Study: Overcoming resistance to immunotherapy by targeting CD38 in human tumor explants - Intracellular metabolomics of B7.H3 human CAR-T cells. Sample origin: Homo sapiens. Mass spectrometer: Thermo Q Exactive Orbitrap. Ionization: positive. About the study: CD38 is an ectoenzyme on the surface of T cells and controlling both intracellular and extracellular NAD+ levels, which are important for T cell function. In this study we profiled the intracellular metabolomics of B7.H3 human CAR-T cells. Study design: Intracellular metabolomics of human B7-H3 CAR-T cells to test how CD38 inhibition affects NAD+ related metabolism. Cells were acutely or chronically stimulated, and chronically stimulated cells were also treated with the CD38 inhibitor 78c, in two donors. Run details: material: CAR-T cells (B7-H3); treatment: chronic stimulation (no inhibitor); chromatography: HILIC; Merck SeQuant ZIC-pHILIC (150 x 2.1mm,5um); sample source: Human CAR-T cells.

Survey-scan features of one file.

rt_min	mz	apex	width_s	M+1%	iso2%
3.03	124.052	6.0e5	8	-	-
3.03	215.067	4.9e5	15	-	-
3.03	335.109	4.4e5	17	-	-
3.03	294.077	3.6e5	17	-	-
3.03	282.109	3.1e5	61	-	-
3.05	114.055	6.9e5	15	-	-
3.05	193.061	4.8e5	40	-	-
3.07	141.103	8.8e5	16	-	-
3.07	87.055	8.7e5	29	-	-
3.07	244.118	8.4e5	20	-	-
3.07	102.066	6.4e5	30	-	-
3.07	271.130	5.4e5	31	-	-
3.07	123.092	4.7e5	13	-	-
3.07	119.061	4.7e5	34	-	-
3.07	270.109	4.6e5	20	-	-
3.07	201.114	3.6e5	10	-	-
3.07	260.151	3.0e5	24	-	-
3.09	242.223	7.4e5	45	-	-
3.09	222.088	6.6e5	28	-	-
3.09	123.051	4.8e5	12	-	-
3.09	124.053	4.0e5	5	-	-
3.09	242.103	3.1e5	10	-	-
3.11	169.134	5.6e5	19	-	-
3.11	379.162	4.8e5	44	-	-
3.11	209.092	3.0e5	31	-	-
3.11	187.144	2.9e5	55	-	-
3.13	201.087	2.4e6	24	10	22
3.13	355.064	2.4e6	15	20	-
3.13	228.269	1.3e6	27	-	-
3.13	166.092	1.2e6	17	-	-
3.13	235.119	1.2e6	27	-	-
3.13	168.077	8.6e5	23	-	-
3.13	273.146	8.2e5	10	-	-
3.13	180.087	7.7e5	13	-	-
3.13	207.088	6.8e5	22	-	-
3.13	250.130	6.5e5	9	-	-
3.13	247.130	6.1e5	8	-	-
3.13	255.109	6.0e5	16	-	-
3.13	183.124	5.9e5	12	-	-
3.13	254.114	5.7e5	34	-	-
3.13	214.109	5.4e5	12	-	-
3.13	239.114	4.5e5	8	-	-
3.13	235.130	4.3e5	22	-	-
3.13	231.135	4.2e5	9	-	-
3.13	290.070	4.1e5	17	-	-
3.13	210.124	3.9e5	55	-	-
3.13	198.124	3.7e5	14	-	-
3.13	146.093	3.6e5	29	-	-
3.13	221.140	3.5e5	23	-	-
3.13	235.081	3.4e5	17	-	-
3.13	113.082	3.4e5	12	-	-
3.13	295.093	3.3e5	47	-	-
3.13	233.092	3.3e5	14	-	-
3.13	332.172	3.2e5	29	-	-
3.13	181.061	3.1e5	34	-	-
3.13	191.130	3.0e5	9	-	-
3.13	120.056	2.6e5	14	-	-
3.15	167.095	1.6e6	13	-	-
3.15	230.103	7.4e5	29	-	-
3.15	112.040	5.3e5	14	-	-
3.15	97.040	4.2e5	10	-	-
3.18	145.097	1.3e6	12	-	-
3.18	160.061	1.1e6	17	-	-
3.18	171.149	9.1e5	29	-	-
3.18	264.108	8.7e5	35	-	-
3.18	248.113	8.3e5	30	-	-
3.18	296.061	6.8e5	12	-	-
3.18	160.087	5.4e5	29	-	-
3.18	150.055	5.3e5	12	-	-
3.18	201.059	4.9e5	20	-	-
3.18	130.050	4.3e5	13	-	-
3.18	329.098	4.2e5	61	-	-
3.18	137.091	3.8e5	28	-	-
3.18	359.109	3.1e5	27	-	-
3.18	182.104	2.9e5	12	-	-
3.20	168.066	1.4e6	14	-	-
3.20	339.130	1.3e6	31	19	-
3.20	174.076	1.2e6	15	-	-
3.20	234.097	1.2e6	23	-	-
3.20	246.098	1.1e6	20	-	-
3.20	253.082	1.0e6	15	-	-
3.20	218.083	7.4e5	13	-	-
3.20	162.076	6.0e5	14	-	-
3.20	218.066	5.6e5	15	-	-
3.20	156.029	4.5e5	13	-	-
3.20	166.041	3.3e5	29	-	-
3.20	269.046	2.9e5	21	-	-
3.20	188.128	2.6e5	27	-	-
3.22	235.069	6.6e5	15	-	-
3.24	313.103	7.5e5	17	-	-
3.26	216.051	2.0e6	12	-	-
3.26	146.981	1.5e6	21	-	-
3.26	224.103	9.7e5	38	-	-
3.26	144.102	7.1e5	26	-	-
3.26	198.076	4.2e5	21	-	-
3.26	259.093	3.3e5	30	-	-
3.26	240.143	3.3e5	31	-	-
3.26	209.056	2.7e5	13	-	-
3.28	195.124	2.1e6	24	11	-
3.28	257.114	1.7e6	28	15	-
3.28	256.130	7.5e5	27	-	-
3.28	114.075	6.4e5	10	-	-
3.28	244.155	6.3e5	26	-	-
3.28	284.124	5.0e5	83	-	-
3.28	173.056	2.8e5	9	-	-
3.30	172.061	1.9e6	13	-	-
3.30	248.077	7.5e5	14	-	-
3.30	188.075	6.0e5	14	-	-
3.32	103.087	2.4e6	6	-	-
3.32	130.087	3.0e5	34	-	-
3.34	196.108	2.2e6	22	-	-
3.34	117.066	1.0e6	6	-	-
3.36	255.098	7.4e5	22	-	-
3.36	321.120	6.4e5	33	-	-
3.36	230.066	4.7e5	23	-	-
3.36	325.103	4.4e5	22	-	-
3.36	333.120	3.7e5	34	-	-
3.38	205.082	1.8e6	30	-	-
3.38	185.056	6.6e5	16	-	-
3.38	110.024	5.2e5	33	-	-
3.38	212.056	3.9e5	21	-	-
3.38	303.071	3.7e5	19	-	-
3.38	268.093	3.1e5	43	-	-
3.38	166.154	2.8e5	11	-	-
3.40	167.094	1.4e6	11	-	-
3.40	214.119	3.0e5	35	-	-
3.42	272.061	1.3e6	13	-	-
3.42	308.124	4.4e5	20	-	-
3.44	429.103	3.9e5	9	-	-
3.44	255.034	3.9e5	12	-	-
3.44	128.034	3.7e5	15	-	-
3.44	474.190	3.7e5	7	-	-
3.44	271.064	3.4e5	13	-	-
3.46	326.126	2.1e6	9	12	-
3.46	187.108	9.3e5	16	-	-
3.46	274.092	6.8e5	19	-	-
3.46	217.071	3.7e5	29	-	-
3.46	309.099	3.3e5	6	-	-
3.48	163.098	2.5e6	6	-	-
3.48	126.066	1.7e6	19	-	-
3.48	155.093	1.6e6	6	-	-
3.48	139.098	1.5e6	6	-	-
3.48	170.093	1.5e6	6	-	-
3.48	123.067	1.4e6	6	-	-
3.48	220.120	1.4e6	6	-	-
3.48	181.109	1.3e6	6	-	-
3.48	156.077	1.3e6	6	-	-
3.48	164.094	1.3e6	6	-	-
3.48	169.109	1.3e6	6	-	-
3.48	145.097	1.2e6	7	-	-
3.48	115.087	1.2e6	6	-	-
3.48	144.113	1.1e6	6	-	-
3.48	142.098	1.0e6	6	-	-
3.48	178.109	9.1e5	7	-	-
3.48	168.077	8.5e5	6	-	-
3.48	232.119	8.4e5	6	-	-
3.48	234.135	8.2e5	7	-	-
3.48	223.119	8.0e5	11	-	-
3.48	161.082	7.7e5	6	-	-
3.48	102.066	7.7e5	6	-	-
3.48	134.072	7.6e5	7	-	-
3.48	195.088	6.8e5	6	-	-
3.48	130.098	6.8e5	15	-	-
3.48	183.124	6.8e5	7	-	-
3.48	89.071	6.5e5	13	-	-
3.48	172.108	6.5e5	6	-	-
3.48	236.114	6.1e5	8	-	-
3.48	158.093	6.1e5	7	-	-
3.48	219.099	6.0e5	6	-	-
3.48	211.119	6.0e5	13	-	-
3.48	247.130	5.8e5	6	-	-
3.48	222.135	5.7e5	6	-	-
3.48	250.130	5.7e5	6	-	-
3.48	84.056	5.5e5	7	-	-
3.48	430.100	5.2e5	12	-	-
3.48	183.088	5.1e5	9	-	-
3.48	238.130	4.8e5	6	-	-
3.48	325.129	4.7e5	9	-	-
3.48	142.061	4.7e5	15	-	-
3.48	124.051	4.6e5	16	-	-
3.48	261.146	4.5e5	6	-	-
3.48	146.093	3.9e5	14	-	-
3.48	209.140	3.8e5	47	-	-
3.48	277.016	3.7e5	14	-	-
3.48	230.115	3.5e5	22	-	-
3.48	263.125	3.4e5	6	-	-
3.48	207.088	3.3e5	12	-	-
3.48	113.082	3.1e5	15	-	-
3.48	325.151	3.0e5	11	-	-
3.48	182.129	2.9e5	18	-	-
3.48	255.135	2.8e5	13	-	-
3.48	139.062	2.7e5	13	-	-
3.50	179.093	2.3e6	6	-	-
3.50	207.124	2.1e6	40	-	-
3.50	193.109	1.9e6	7	-	-
3.50	343.131	1.5e6	12	16	-
3.50	217.120	1.4e6	6	-	-
3.50	117.066	1.3e6	6	-	-
3.50	175.098	1.2e6	6	-	-
3.50	202.109	1.2e6	6	-	-
3.50	208.120	1.1e6	8	-	-
3.50	206.104	1.1e6	6	-	-
3.50	165.077	1.0e6	6	-	-
3.50	191.093	1.0e6	7	-	-
3.50	141.077	9.8e5	7	-	-
3.50	194.104	9.5e5	6	-	-
3.50	218.104	9.1e5	6	-	-
3.50	176.093	8.7e5	6	-	-
3.50	209.104	7.7e5	7	-	-
3.50	153.077	7.4e5	7	-	-
3.50	114.066	7.3e5	6	-	-
3.50	192.125	6.9e5	6	-	-
3.50	259.130	6.9e5	7	-	-
3.50	189.114	6.9e5	6	-	-
3.50	204.125	6.6e5	6	-	-
3.50	233.115	5.2e5	7	-	-
3.50	224.115	4.5e5	7	-	-
3.50	237.135	4.4e5	25	-	-
3.50	185.104	4.1e5	14	-	-
3.51	239.067	2.0e6	26	-	-
3.51	314.135	7.9e5	50	-	-
3.51	245.077	5.9e5	14	-	-
3.51	127.091	5.2e5	22	-	-
3.51	299.135	3.3e5	27	-	-
3.51	432.115	3.0e5	31	-	-
3.51	100.039	2.7e5	15	-	-
3.53	256.093	1.8e6	22	14	-
3.53	127.050	9.8e5	8	-	-
3.53	185.101	4.9e5	20	-	-
3.53	185.099	3.8e5	18	-	-
3.53	120.068	3.7e5	15	-	-
3.53	337.114	3.6e5	40	-	-
3.53	278.075	3.2e5	28	-	-
3.53	273.120	3.0e5	15	-	-
3.53	316.114	2.7e5	26	-	-
3.55	144.066	1.4e6	14	-	-
3.55	127.082	6.6e5	15	-	-
3.55	261.048	6.0e5	24	-	-
3.55	113.066	3.7e5	15	-	-
3.55	174.103	2.8e5	31	-	-
3.57	150.066	1.3e6	16	-	-
3.57	142.050	1.2e6	22	-	-
3.57	242.114	1.1e6	22	-	-
3.57	138.055	1.0e6	33	-	-
3.57	110.060	3.9e5	22	-	-
3.59	128.071	1.0e6	15	-	-
3.59	186.090	5.6e5	22	-	-
3.59	285.108	5.3e5	47	-	-
3.59	342.140	3.3e5	27	-	-
3.59	273.072	3.0e5	24	-	-
3.59	127.093	2.8e5	17	-	-
3.59	208.078	2.7e5	11	-	-
3.61	127.050	1.2e6	7	-	-
3.61	169.097	1.2e6	26	-	-
3.61	224.053	4.3e5	14	-	-
3.63	87.092	8.7e5	15	-	-
3.63	113.074	5.2e5	12	-	-
3.63	185.084	4.4e5	13	-	-
3.65	119.082	1.2e6	7	-	-
3.65	182.045	1.0e6	10	-	-
3.65	169.050	9.7e5	16	-	-
3.65	153.114	7.9e5	7	-	-
3.65	128.118	7.9e5	12	-	-
3.65	287.124	4.9e5	47	-	-
3.65	363.130	3.1e5	48	-	-
3.67	145.072	2.2e6	15	-	-
3.67	232.155	2.1e6	22	16	-
3.67	225.135	8.0e5	29	-	-
3.67	177.066	7.9e5	19	-	-
3.67	114.068	6.9e5	14	-	-
3.67	102.066	6.4e5	22	-	-
3.67	227.055	4.2e5	23	-	-
3.67	138.019	3.5e5	13	-	-
3.67	206.066	3.2e5	23	-	-
3.67	261.121	2.7e5	61	-	-
3.69	126.055	1.5e6	51	-	-
3.69	229.119	1.2e6	28	-	-
3.69	242.284	1.1e6	37	-	-
3.69	116.046	6.1e5	15	-	-
3.69	215.055	3.3e5	12	-	-
3.71	235.069	1.6e6	19	15	-
3.71	301.103	9.5e5	71	-	-
3.71	127.082	6.6e5	14	-	-
3.71	359.109	2.8e5	30	-	-
3.73	165.066	1.1e6	24	-	-
3.73	152.071	7.7e5	16	-	-
3.73	73.040	4.0e5	15	-	-
3.73	177.027	3.2e5	14	-	-
3.75	111.056	2.3e6	26	-	-
3.75	153.066	1.8e6	31	-	-
3.75	118.123	1.7e6	17	-	-
3.75	128.084	7.6e5	21	-	-
3.75	230.212	2.8e5	60	-	-
3.77	99.055	2.5e6	15	-	-
3.77	116.071	3.4e5	30	-	-
3.77	113.024	3.2e5	14	-	-
3.79	269.047	4.8e5	8	-	-
3.79	235.008	4.7e5	10	-	-
3.81	271.075	5.4e5	23	-	-
3.81	260.113	4.0e5	29	-	-
3.83	237.048	1.6e6	15	-	-
3.83	168.066	1.4e6	17	-	-
3.83	150.055	7.5e5	14	-	-
3.83	318.099	3.5e5	10	-	-
3.83	173.137	2.9e5	38	-	-
3.83	115.039	2.8e5	15	-	-
3.84	75.055	8.0e5	10	-	-
3.84	310.104	6.5e5	42	-	-
3.84	217.090	2.9e5	19	-	-
3.86	157.072	2.8e5	23	-	-
3.86	113.082	2.7e5	16	-	-
3.86	84.064	2.6e5	13	-	-
3.88	126.103	1.9e6	13	-	-
3.88	153.114	8.5e5	12	-	-
3.90	103.087	2.3e6	9	-	-
3.90	179.093	2.1e6	13	-	-
3.90	155.093	1.3e6	12	-	-
3.90	164.093	1.3e6	13	-	-
3.90	181.109	1.3e6	14	-	-
3.90	117.066	1.2e6	8	-	-
3.90	145.097	1.1e6	6	-	-
3.90	128.082	1.1e6	14	-	-
3.90	141.077	1.0e6	7	-	-
3.90	115.087	1.0e6	13	-	-
3.90	196.064	8.0e5	24	-	-
3.90	208.120	7.4e5	17	-	-
3.90	131.082	6.5e5	12	-	-
3.90	89.071	5.7e5	10	-	-
3.90	195.088	4.8e5	20	-	-
3.90	240.098	4.6e5	13	-	-
3.90	260.125	4.4e5	12	-	-
3.90	210.099	4.0e5	8	-	-
3.90	231.135	3.6e5	16	-	-
3.90	235.130	3.6e5	13	-	-
3.90	262.130	3.6e5	16	-	-
3.90	154.061	2.9e5	9	-	-
3.90	90.055	2.8e5	31	-	-
3.92	197.056	2.2e6	16	-	-
3.92	310.113	1.5e6	16	-	-
3.92	272.077	8.2e5	16	-	-
3.92	210.088	6.6e5	28	-	-
3.92	313.151	5.7e5	24	-	-
3.92	318.130	2.7e5	16	-	-
3.92	141.085	2.7e5	10	-	-
3.94	127.050	1.5e6	15	-	-
3.94	174.076	1.5e6	16	-	-
3.94	262.092	5.2e5	21	-	-
3.96	149.082	1.7e6	14	-	-
3.96	175.098	1.5e6	13	-	-
3.96	123.067	1.4e6	12	-	-
3.96	217.120	1.4e6	5	-	-
3.96	220.120	1.3e6	12	-	-
3.96	139.098	1.3e6	13	-	-
3.96	202.109	1.1e6	13	-	-
3.96	165.077	9.9e5	13	-	-
3.96	218.104	8.4e5	14	-	-
3.96	142.098	8.2e5	13	-	-
3.96	272.124	7.9e5	28	-	-
3.96	232.120	7.7e5	12	-	-
3.96	232.101	7.1e5	27	-	-
3.96	247.130	6.8e5	14	-	-
3.96	243.135	5.3e5	14	-	-
3.96	124.051	5.2e5	15	-	-
3.96	250.130	5.1e5	15	-	-
3.96	248.114	4.8e5	8	-	-
3.96	273.146	4.6e5	10	-	-
3.96	166.050	4.6e5	43	-	-
3.96	312.119	4.2e5	27	-	-
3.96	160.087	3.7e5	8	-	-
3.96	182.104	3.6e5	12	-	-
3.96	213.135	3.6e5	17	-	-
3.96	191.129	3.4e5	8	-	-
3.96	156.139	3.2e5	39	-	-
3.96	179.082	3.0e5	46	-	-
3.96	275.125	2.9e5	24	-	-
3.96	257.150	2.9e5	36	-	-
3.98	154.098	2.4e6	14	-	-
3.98	167.093	1.3e6	14	-	-
3.98	335.106	1.2e6	29	-	-
3.98	177.114	1.1e6	12	-	-
3.98	175.083	1.0e6	13	-	-
3.98	194.104	9.8e5	12	-	-
3.98	151.087	9.6e5	49	-	-
3.98	200.092	9.5e5	20	-	-
3.98	209.103	8.8e5	13	-	-
3.98	161.082	7.4e5	15	-	-
3.98	234.135	6.9e5	13	-	-
3.98	158.093	5.0e5	14	-	-
3.98	172.108	4.9e5	14	-	-
3.98	103.050	4.8e5	13	-	-
3.98	203.093	4.6e5	46	-	-
3.98	236.114	4.6e5	16	-	-
3.98	180.151	4.6e5	10	-	-
3.98	238.130	4.3e5	14	-	-
3.98	261.146	4.0e5	15	-	-
3.98	199.119	3.9e5	16	-	-
3.98	156.113	3.6e5	16	-	-
3.98	277.141	3.3e5	9	-	-
3.98	255.135	3.0e5	14	-	-
4.00	343.064	9.3e5	21	-	-
